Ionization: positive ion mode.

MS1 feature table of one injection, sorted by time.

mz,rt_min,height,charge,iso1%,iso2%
115.965,8.86,2.2e1,-,-,-
241.879,8.87,2.5e1,-,-,-
141.957,8.90,5.5e1,-,-,-
128.948,8.90,7.0e1,-,-,-
110.015,8.92,3.1e1,-,-,-
114.969,8.92,1.9e1,-,-,-
275.197,8.92,1.7e1,-,-,-
186.953,8.93,6.7e1,-,-,-
169.973,8.93,2.1e1,-,-,-
111.977,8.96,2.3e1,-,-,-
159.960,8.96,2.1e1,-,-,-
241.880,8.98,2.4e1,-,-,-
154.983,8.98,2.0e1,-,-,-
128.948,9.00,6.6e1,-,-,-
486.088,9.00,6.4e1,-,-,-
425.126,9.00,5.1e1,-,-,-
420.220,9.00,1.9e1,-,-,-
790.358,9.01,7.3e1,-,-,-
366.030,9.03,2.1e1,-,-,-
791.362,9.05,4.1e1,-,-,-
147.060,9.05,2.1e1,-,-,-
221.042,9.05,1.8e1,-,-,-
139.984,9.07,2.8e1,-,-,-
487.095,9.07,3.6e1,-,-,-
440.075,9.07,1.7e1,-,-,-
281.096,9.08,4.2e1,-,-,-
112.957,9.08,2.0e1,-,-,-
795.322,9.09,6.3e1,-,-,-
130.961,9.09,4.8e1,-,-,-
169.978,9.09,2.6e1,-,-,-
169.972,9.10,2.4e1,-,-,-
369.162,9.12,3.0e1,-,-,-
143.955,9.12,2.3e1,-,-,-
115.960,9.14,2.3e1,-,-,-
184.979,9.15,2.2e1,-,-,-
143.951,9.16,1.7e1,-,-,-
489.088,9.17,2.1e1,-,-,-
433.234,9.18,4.5e1,-,-,-
147.059,9.21,1.7e1,-,-,-
186.954,9.25,7.0e1,-,-,-
